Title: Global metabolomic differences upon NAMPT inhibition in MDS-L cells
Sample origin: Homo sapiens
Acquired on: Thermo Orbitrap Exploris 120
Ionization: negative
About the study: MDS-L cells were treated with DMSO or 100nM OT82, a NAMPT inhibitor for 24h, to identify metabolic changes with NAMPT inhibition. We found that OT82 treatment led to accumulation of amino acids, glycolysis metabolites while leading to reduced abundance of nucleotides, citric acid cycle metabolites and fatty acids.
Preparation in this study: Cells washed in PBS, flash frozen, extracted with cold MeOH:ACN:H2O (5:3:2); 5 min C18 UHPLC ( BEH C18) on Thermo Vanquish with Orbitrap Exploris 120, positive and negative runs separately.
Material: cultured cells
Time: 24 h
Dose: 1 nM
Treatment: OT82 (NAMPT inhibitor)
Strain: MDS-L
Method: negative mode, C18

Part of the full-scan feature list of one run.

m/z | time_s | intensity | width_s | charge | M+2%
817.502 | 136 | 1.3e5 | 2 | 1 | -
381.260 | 136 | 1.1e5 | 5 | - | -
399.252 | 136 | 9.2e4 | 7 | - | -
159.030 | 136 | 8.4e4 | 8 | - | -
587.239 | 136 | 6.3e4 | 3 | - | -
686.469 | 136 | 6.0e4 | 3 | - | -
725.994 | 136 | 5.3e4 | 2 | - | -
83.025 | 136 | 1.9e5 | 2 | - | -
861.550 | 136 | 1.6e5 | 8 | - | -
397.254 | 136 | 1.5e5 | 10 | - | -
721.147 | 136 | 1.4e5 | 5 | - | -
864.569 | 136 | 1.4e5 | 5 | - | -
387.294 | 136 | 1.1e5 | 16 | - | -
778.560 | 136 | 9.1e4 | 2 | - | -
912.569 | 136 | 7.7e4 | 4 | - | -
315.145 | 136 | 6.1e4 | 4 | - | -
724.486 | 137 | 1.1e5 | 5 | 1 | -
447.172 | 137 | 8.8e4 | 5 | - | -
913.581 | 137 | 8.7e4 | 5 | - | -
403.138 | 137 | 8.3e4 | 4 | - | -
163.040 | 137 | 7.8e4 | 3 | - | -
229.108 | 137 | 7.7e4 | 9 | - | -
373.297 | 137 | 5.6e4 | 3 | - | -
614.563 | 137 | 4.1e4 | 2 | - | -
345.168 | 137 | 1.1e5 | 4 | - | -
712.485 | 137 | 1.1e5 | 6 | - | -
583.187 | 137 | 8.9e4 | 1 | - | -
564.250 | 137 | 7.4e4 | 4 | - | -
327.254 | 137 | 3.8e5 | 2 | 1 | -
775.549 | 137 | 1.2e5 | 8 | - | -
383.280 | 137 | 1.2e5 | 2 | - | -
447.236 | 137 | 7.8e4 | 5 | - | -
445.248 | 137 | 7.6e4 | 3 | - | -
307.205 | 137 | 7.1e4 | 3 | - | -
243.160 | 137 | 5.4e4 | 3 | - | -
211.061 | 137 | 5.0e4 | 6 | - | -
342.173 | 137 | 1.7e5 | 12 | - | -
143.071 | 137 | 1.4e5 | 28 | - | -
911.565 | 137 | 1.1e5 | 8 | - | -
271.192 | 137 | 9.2e4 | 3 | - | -
88.004 | 137 | 7.1e4 | 3 | - | -
393.313 | 137 | 6.4e4 | 2 | - | -
212.835 | 137 | 4.2e4 | 2 | - | -
166.994 | 138 | 2.6e5 | 26 | - | -
843.518 | 138 | 1.1e5 | 2 | 1 | -
85.030 | 138 | 8.2e4 | 8 | - | -
569.329 | 138 | 8.1e4 | 2 | - | -
207.012 | 138 | 7.3e4 | 6 | - | -
103.957 | 138 | 4.9e4 | 1 | - | -
285.098 | 138 | 4.8e4 | 12 | - | -
122.024 | 138 | 4.7e4 | 4 | - | -
329.288 | 138 | 2.9e5 | 31 | - | -
863.565 | 138 | 2.1e5 | 14 | - | -
391.289 | 138 | 1.8e5 | 7 | - | -
84.951 | 138 | 1.6e5 | 13 | - | -
397.226 | 138 | 1.4e5 | 8 | - | -
272.231 | 138 | 1.3e5 | 4 | - | -
393.296 | 138 | 1.3e5 | 2 | - | -
441.253 | 138 | 8.7e4 | 6 | - | -
699.478 | 138 | 8.6e4 | 2 | - | -
433.335 | 138 | 5.9e4 | 10 | - | -
217.108 | 138 | 5.7e4 | 4 | - | -
491.191 | 138 | 5.7e4 | 4 | - | -
501.110 | 138 | 5.2e4 | 6 | - | -
279.164 | 138 | 4.7e4 | 2 | - | -
126.905 | 138 | 3.4e4 | 3 | - | -
236.096 | 138 | 1.8e5 | 17 | - | -
201.077 | 138 | 1.4e5 | 14 | - | -
196.029 | 138 | 9.3e4 | 9 | - | -
485.271 | 138 | 9.1e4 | 12 | - | -
179.035 | 138 | 5.5e4 | 12 | - | -
345.155 | 138 | 5.0e4 | 2 | - | -
441.263 | 138 | 2.1e5 | 18 | - | -
594.376 | 138 | 1.3e5 | 22 | - | -
194.049 | 138 | 1.1e5 | 16 | - | -
102.957 | 138 | 6.8e4 | 10 | - | -
448.167 | 138 | 5.3e4 | 5 | - | -
69.009 | 138 | 5.3e4 | 3 | - | -
581.372 | 138 | 5.2e4 | 3 | - | -
221.155 | 139 | 2.6e5 | 2 | - | -
307.159 | 139 | 6.6e4 | 4 | - | -
320.190 | 139 | 3.7e4 | 3 | - | -
869.533 | 139 | 8.1e4 | 3 | 1 | -
503.359 | 139 | 8.0e4 | 2 | - | -
596.334 | 139 | 7.9e4 | 2 | - | -
143.108 | 139 | 6.9e4 | 3 | - | -
152.002 | 139 | 6.8e4 | 14 | - | -
212.979 | 139 | 5.9e4 | 4 | - | -
171.029 | 139 | 5.0e4 | 3 | - | -
435.261 | 139 | 4.3e4 | 3 | - | -
577.433 | 139 | 4.2e4 | 5 | - | -
804.575 | 139 | 4.1e4 | 3 | - | -
527.450 | 139 | 1.6e5 | 1 | - | -
588.988 | 139 | 1.1e5 | 2 | - | -
118.918 | 139 | 7.9e4 | 14 | - | -
344.170 | 139 | 7.0e4 | 5 | - | -
746.513 | 139 | 5.9e4 | 2 | - | -
317.124 | 139 | 5.6e4 | 7 | - | -
249.985 | 139 | 5.4e4 | 6 | - | -
613.032 | 140 | 2.7e5 | 2 | - | -
125.899 | 140 | 2.5e5 | 24 | - | -
137.036 | 140 | 1.4e5 | 13 | - | -
107.015 | 140 | 1.4e5 | 1 | - | -
138.860 | 140 | 8.6e4 | 4 | - | -
173.082 | 140 | 8.1e4 | 8 | - | -
128.960 | 140 | 7.3e4 | 16 | - | -
321.211 | 140 | 7.1e4 | 7 | - | -
589.469 | 140 | 6.8e4 | 5 | - | -
516.453 | 140 | 6.7e4 | 4 | - | -
368.193 | 140 | 5.8e4 | 7 | - | -
128.942 | 140 | 5.8e4 | 3 | - | -
371.280 | 140 | 5.3e4 | 2 | - | -
113.024 | 140 | 4.5e4 | 9 | - | -
288.778 | 140 | 5.0e4 | 4 | - | -
125.900 | 140 | 3.6e5 | 32 | - | -
255.088 | 140 | 1.3e5 | 10 | - | -
341.269 | 140 | 1.1e5 | 2 | - | -
199.007 | 140 | 8.1e4 | 16 | - | -
590.339 | 140 | 7.6e4 | 8 | - | -
122.024 | 140 | 7.1e4 | 5 | - | -
99.045 | 140 | 6.9e4 | 2 | - | -
596.348 | 140 | 4.4e4 | 4 | - | -
87.009 | 140 | 2.9e5 | 18 | - | -
267.144 | 140 | 1.0e5 | 9 | - | -
549.290 | 140 | 7.5e4 | 18 | - | -
561.438 | 140 | 7.0e4 | 9 | - | -
234.976 | 140 | 4.2e4 | 1 | - | -
340.203 | 141 | 1.9e5 | 15 | - | -
491.359 | 141 | 1.1e5 | 4 | - | -
459.351 | 141 | 7.6e4 | 3 | - | -
587.238 | 141 | 4.8e4 | 2 | - | -
395.293 | 141 | 4.2e4 | 8 | - | -
515.450 | 141 | 2.6e5 | 2 | - | -
526.203 | 141 | 1.3e5 | 14 | - | -
118.970 | 141 | 8.1e4 | 9 | - | -
271.082 | 141 | 5.0e4 | 4 | - | -
279.164 | 141 | 4.9e4 | 15 | - | -
329.124 | 141 | 3.4e4 | 3 | - | -
590.267 | 141 | 7.4e4 | 14 | - | -
155.035 | 141 | 5.1e4 | 2 | - | -
115.004 | 141 | 5.0e4 | 15 | - | -
68.002 | 141 | 4.3e4 | 3 | - | -
345.155 | 141 | 4.2e4 | 3 | - | -
528.255 | 141 | 2.9e4 | 2 | - | -
337.205 | 141 | 1.2e5 | 9 | - | -
158.975 | 141 | 4.8e4 | 2 | - | -
231.051 | 141 | 4.7e4 | 8 | - | -
217.108 | 141 | 4.5e4 | 4 | - | -
426.188 | 142 | 2.3e5 | 3 | - | -
103.957 | 142 | 8.0e4 | 5 | - | -
407.283 | 142 | 5.5e4 | 4 | - | -
85.004 | 142 | 4.4e4 | 3 | - | -
725.492 | 142 | 4.1e4 | 2 | - | -
329.161 | 142 | 3.8e4 | 5 | - | -
103.040 | 142 | 3.8e5 | 3 | - | -
159.939 | 142 | 2.5e5 | 8 | - | -
604.959 | 142 | 1.6e5 | 1 | - | -
641.591 | 142 | 1.6e5 | 5 | 1 | -
423.074 | 142 | 1.2e5 | 2 | - | -
285.244 | 142 | 1.1e5 | 4 | - | -
409.262 | 142 | 7.1e4 | 4 | - | -
507.191 | 142 | 6.1e4 | 2 | - | -
126.936 | 142 | 5.9e4 | 8 | - | -
169.051 | 142 | 5.8e4 | 2 | - | -
678.451 | 142 | 5.7e4 | 6 | - | -
417.211 | 142 | 5.5e4 | 3 | - | -
630.999 | 142 | 5.2e4 | 1 | - | -
285.207 | 142 | 5.0e4 | 7 | - | -
211.134 | 142 | 4.5e4 | 8 | - | -
614.988 | 142 | 4.5e4 | 1 | - | -
201.040 | 142 | 3.9e4 | 2 | - | -
285.134 | 142 | 3.6e4 | 2 | - | -
568.982 | 142 | 2.7e5 | 1 | - | -
629.003 | 142 | 2.0e5 | 1 | - | -
606.956 | 142 | 1.6e5 | 1 | - | -
712.987 | 142 | 8.0e4 | 1 | - | -
570.979 | 142 | 7.8e4 | 1 | - | -
505.375 | 142 | 6.9e4 | 2 | - | -
515.235 | 142 | 5.2e4 | 1 | - | -
599.508 | 142 | 4.7e4 | 4 | - | -
269.103 | 142 | 4.4e4 | 4 | - | -
180.034 | 142 | 1.7e5 | 25 | - | -
135.945 | 142 | 6.2e4 | 14 | - | -
137.892 | 142 | 5.2e4 | 5 | - | -
527.198 | 142 | 4.8e4 | 4 | - | -
257.067 | 142 | 4.5e4 | 2 | - | -
128.933 | 142 | 4.1e4 | 5 | - | -
563.248 | 143 | 1.2e5 | 11 | - | -
203.056 | 143 | 8.5e4 | 6 | - | -
617.500 | 143 | 8.4e4 | 5 | - | -
344.170 | 143 | 7.5e4 | 4 | - | -
779.517 | 143 | 7.0e4 | 8 | - | -
199.098 | 143 | 5.7e4 | 15 | - | -
369.259 | 143 | 5.5e4 | 7 | - | -
315.145 | 143 | 4.9e4 | 9 | - | -
261.098 | 143 | 4.6e4 | 4 | - | -
100.926 | 143 | 4.3e4 | 2 | - | -
719.568 | 143 | 4.2e4 | 2 | - | -
227.056 | 143 | 3.9e4 | 1 | - | -
162.866 | 143 | 3.8e4 | 2 | - | -
